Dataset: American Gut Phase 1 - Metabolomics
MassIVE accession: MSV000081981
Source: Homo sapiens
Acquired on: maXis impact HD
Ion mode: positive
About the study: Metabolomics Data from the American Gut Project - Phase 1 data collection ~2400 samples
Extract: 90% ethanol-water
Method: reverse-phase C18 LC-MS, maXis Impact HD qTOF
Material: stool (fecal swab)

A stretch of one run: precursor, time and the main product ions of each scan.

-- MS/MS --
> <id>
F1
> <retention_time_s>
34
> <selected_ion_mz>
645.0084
Mass	RelativeIntensity
254.0717	100.0
255.0065	70.3
293.9889	89.2
295.0300	91.9
301.1463	70.3
329.9957	81.1
330.1065	78.4
332.9339	75.7
451.0422	78.4
472.9558	73.0
476.9452	75.7
484.7236	83.8
527.1185	83.8
600.7859	67.6

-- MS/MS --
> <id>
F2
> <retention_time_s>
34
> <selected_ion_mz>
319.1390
Mass	RelativeIntensity
98.9759	8.3
169.0539	9.1
175.0613	8.6
200.1040	8.6
201.0802	9.4
227.1001	7.4
257.1401	8.9
274.9211	9.7
277.1620	9.1
277.8680	10.3
292.1042	7.7
299.0379	8.0
313.8903	8.3
319.1373	100.0

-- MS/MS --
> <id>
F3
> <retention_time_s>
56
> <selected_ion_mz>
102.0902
Mass	RelativeIntensity
79.0181	17.3
88.0231	18.6
102.0895	100.0

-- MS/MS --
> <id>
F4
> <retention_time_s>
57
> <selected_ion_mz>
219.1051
Mass	RelativeIntensity
90.0549	47.9
112.9930	28.7
113.9612	18.1
124.0715	35.1
149.0150	23.4
160.0950	45.8
176.9294	22.3
177.0012	28.7
177.1283	26.6
184.1003	22.3
195.1216	27.7
196.9168	24.5
217.1076	100.0
219.1073	76.6

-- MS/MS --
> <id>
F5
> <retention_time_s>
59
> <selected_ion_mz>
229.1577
Mass	RelativeIntensity
118.0884	35.5
129.9432	30.1
140.9963	32.3
153.9550	28.0
160.9680	33.3
163.9366	100.0
164.1090	34.4
186.9564	96.8
187.9571	35.5
211.1042	28.0
220.9301	36.5
221.0688	33.3
226.0099	41.9
229.1557	55.9

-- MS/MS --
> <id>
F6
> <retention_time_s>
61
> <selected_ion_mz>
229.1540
Mass	RelativeIntensity
105.9325	29.8
117.9318	49.1
144.9244	45.6
145.9267	100.0
159.9707	54.4
163.9373	78.9
180.8990	40.3
180.9809	50.9
185.0186	52.6
186.9552	31.6
189.0506	86.0
189.9020	28.1
204.9686	29.8
210.1285	45.6

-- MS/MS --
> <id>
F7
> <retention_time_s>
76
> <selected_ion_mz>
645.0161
Mass	RelativeIntensity
83.0200	32.4
199.9787	100.0
336.7871	30.9
339.2216	45.6
362.8895	66.2
393.7005	38.2
403.9081	30.9
494.4421	42.6
512.5826	36.8
514.1580	64.7
516.5226	60.3
527.0633	32.4
545.9058	39.7
602.0222	38.2

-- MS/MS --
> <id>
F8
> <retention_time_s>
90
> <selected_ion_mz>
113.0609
Mass	RelativeIntensity
90.9445	100.0
98.9467	25.4
100.9415	29.9
108.9566	40.3

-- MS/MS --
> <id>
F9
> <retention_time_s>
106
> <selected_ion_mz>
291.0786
Mass	RelativeIntensity
115.0058	6.4
133.0157	22.6
137.9654	7.4
143.9978	8.2
158.8935	6.6
174.8993	8.0
237.0573	9.0
247.0875	6.4
248.0825	6.9
249.0358	12.8
273.0935	6.6
287.9185	7.2
289.0904	91.5
291.0826	100.0

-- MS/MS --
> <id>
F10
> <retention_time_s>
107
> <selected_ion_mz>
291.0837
Mass	RelativeIntensity
114.0527	11.0
115.0083	15.6
158.0907	13.0
177.0423	14.8
189.0370	13.9
221.0591	9.0
231.0791	15.6
233.1115	9.0
247.0920	23.2
248.0967	10.1
249.0581	9.3
255.0954	9.0
289.0919	100.0
289.1768	9.0

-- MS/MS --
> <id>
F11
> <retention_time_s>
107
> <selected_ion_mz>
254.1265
Mass	RelativeIntensity
87.0415	8.4
89.0582	54.1
103.0383	100.0
103.0801	7.4
121.0842	42.9
131.0697	15.9
133.0855	61.6
147.0641	15.3
151.1009	7.2
163.0962	8.5
195.1233	9.0
207.1230	59.9
235.1157	16.1
239.1501	63.4

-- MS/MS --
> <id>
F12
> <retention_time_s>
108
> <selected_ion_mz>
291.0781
Mass	RelativeIntensity
120.0782	8.5
145.0150	12.6
159.0293	12.6
176.0700	9.1
177.0260	7.3
177.0459	22.0
189.0281	7.3
203.0508	8.2
210.8329	7.0
221.0693	15.5
232.9244	6.2
251.0698	10.9
255.1163	6.2
289.0880	100.0

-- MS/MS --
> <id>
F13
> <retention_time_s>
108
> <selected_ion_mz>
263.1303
Mass	RelativeIntensity
261.1315	100.0
263.1337	34.3

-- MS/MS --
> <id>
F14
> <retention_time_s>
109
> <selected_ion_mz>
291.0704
Mass	RelativeIntensity
133.0166	4.5
159.0026	4.2
159.0293	10.7
177.0436	5.1
223.0448	4.1
233.0663	6.0
251.0750	4.8
256.0077	4.1
288.9319	6.4
289.0892	100.0

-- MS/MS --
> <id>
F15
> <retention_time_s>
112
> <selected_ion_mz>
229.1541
Mass	RelativeIntensity
86.0944	35.9
95.0498	7.1
116.0692	45.1
118.0710	6.1
124.9645	9.4
144.9894	6.3
145.9332	8.1
163.9395	14.2
168.1402	7.1
204.9364	8.1
204.9648	9.1
211.0002	10.6
211.0487	8.4
229.1562	100.0

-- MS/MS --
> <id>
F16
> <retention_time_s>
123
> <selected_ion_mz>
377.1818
Mass	RelativeIntensity
118.0946	4.6
160.0708	3.9
175.0046	4.2
234.0295	5.5
252.0121	3.9
271.9772	5.7
273.8340	4.6
317.9307	4.2
330.1080	5.2
334.9248	4.2
338.8993	4.8
372.0481	4.3
374.0309	4.9
377.1791	100.0

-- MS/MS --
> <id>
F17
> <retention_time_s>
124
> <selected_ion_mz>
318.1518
Mass	RelativeIntensity
161.1117	41.6
169.0835	27.3
185.0849	35.1
201.0574	26.0
213.0710	36.4
216.1020	37.7
216.8981	44.2
234.9675	32.5
238.2563	49.3
243.0295	29.9
272.0249	44.2
284.1320	29.9
303.1644	27.3
318.1504	100.0

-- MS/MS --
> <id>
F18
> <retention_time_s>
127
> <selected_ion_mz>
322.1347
Mass	RelativeIntensity
319.1343	4.9
320.1386	100.0

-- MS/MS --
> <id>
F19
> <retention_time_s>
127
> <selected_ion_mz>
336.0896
Mass	RelativeIntensity
141.1638	26.1
159.0293	35.1
177.0357	34.2
189.0431	33.3
221.0696	36.1
232.1012	35.1
233.0756	100.0
247.0877	57.7
251.0755	60.4
263.0594	41.4
265.0959	51.3
277.1033	28.8
290.9008	37.8
334.0732	41.4

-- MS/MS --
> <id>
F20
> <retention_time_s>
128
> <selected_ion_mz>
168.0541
Mass	RelativeIntensity
84.9580	5.9
117.0386	10.2
123.0869	1.1
125.9797	1.4
126.0444	6.9
139.0511	15.8
144.0053	1.2
145.0179	1.6
146.0403	2.2
147.0370	2.3
148.0565	4.7
151.0958	1.2
165.0580	1.0
168.0543	100.0

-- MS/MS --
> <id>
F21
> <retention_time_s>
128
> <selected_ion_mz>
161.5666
Mass	RelativeIntensity
84.9563	10.4
98.9776	7.8
100.9895	9.0
104.0298	13.9
113.0319	5.7
126.0430	30.9
134.9878	5.0
135.0474	7.5
139.0533	100.0
140.0329	8.7
140.0485	8.5
143.0008	11.1
145.0164	30.7
148.0549	30.4

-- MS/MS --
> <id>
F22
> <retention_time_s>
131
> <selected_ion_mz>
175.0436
Mass	RelativeIntensity
82.9798	6.5
87.0412	5.5
90.0477	3.6
104.0367	7.2
120.0242	5.7
122.0285	4.4
126.0222	6.5
132.9788	5.9
133.0298	16.2
146.0128	5.1
146.0409	23.8
155.0430	10.9
156.0314	6.7
175.0435	100.0

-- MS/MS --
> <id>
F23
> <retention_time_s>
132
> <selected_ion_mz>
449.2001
Mass	RelativeIntensity
189.0497	6.6
189.8729	7.5
197.0818	8.6
202.9288	6.6
213.0383	10.7
252.0923	6.9
264.0671	7.5
268.9836	6.9
297.2748	8.6
341.0943	7.8
389.1544	9.2
415.1520	7.2
429.4141	6.9
449.2006	100.0

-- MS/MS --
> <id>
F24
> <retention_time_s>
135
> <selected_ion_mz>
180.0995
Mass	RelativeIntensity
119.0481	4.5
120.0537	4.9
129.1037	3.8
135.1003	4.0
161.9444	4.7
169.1642	5.3
176.9692	4.2
180.1008	100.0

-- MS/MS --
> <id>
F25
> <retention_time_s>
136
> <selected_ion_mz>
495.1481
Mass	RelativeIntensity
89.0566	4.3
105.0729	3.9
171.0693	3.9
179.1081	4.8
180.1023	7.6
280.1657	4.8
294.1083	4.3
354.8968	6.3
381.9894	5.5
399.9480	4.3
416.2675	5.6
475.1503	4.1
493.1610	7.2
495.1488	100.0

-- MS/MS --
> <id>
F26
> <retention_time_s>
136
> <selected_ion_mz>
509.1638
Mass	RelativeIntensity
157.1034	4.9
159.0805	5.1
195.0650	5.8
198.8759	5.6
259.1156	4.7
306.1649	4.5
391.0637	5.1
433.1713	5.6
440.5026	5.8
486.2204	6.7
493.2054	5.3
498.4137	4.7
507.2254	8.0
509.1646	100.0

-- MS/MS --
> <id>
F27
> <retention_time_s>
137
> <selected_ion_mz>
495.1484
Mass	RelativeIntensity
139.0093	3.4
142.9375	4.4
289.0933	3.5
325.1336	3.4
334.1679	4.9
382.3778	5.0
385.2459	3.4
407.1149	3.8
414.0625	3.6
431.1309	4.4
465.1842	4.5
493.1685	9.1
493.2281	14.0
495.1481	100.0

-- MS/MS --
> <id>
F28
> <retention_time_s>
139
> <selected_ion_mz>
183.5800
Mass	RelativeIntensity
97.9668	8.9
117.0397	5.6
126.0427	18.5
139.0509	42.0
140.0508	5.1
141.9564	11.4
142.9595	4.5
145.0202	12.9
148.0570	6.1
159.9676	8.6
161.0649	100.0
163.0277	14.0
181.0385	5.9

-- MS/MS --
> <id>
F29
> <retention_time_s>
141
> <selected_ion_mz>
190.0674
Mass	RelativeIntensity
126.0436	5.4
139.0507	16.8
145.0156	4.7
148.0548	3.8
152.0556	1.5
160.0461	1.6
161.0636	37.2
163.0268	2.0
168.0534	2.3
190.0680	100.0

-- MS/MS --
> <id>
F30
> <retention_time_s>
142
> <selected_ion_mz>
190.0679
Mass	RelativeIntensity
113.0347	1.7
117.0387	2.4
126.0424	2.9
134.0582	1.8
139.0512	24.4
148.0588	1.6
152.0568	1.6
161.0656	34.8
162.0662	1.5
163.0280	1.7
167.0618	2.0
168.0545	6.5
173.0650	2.5
190.0676	100.0
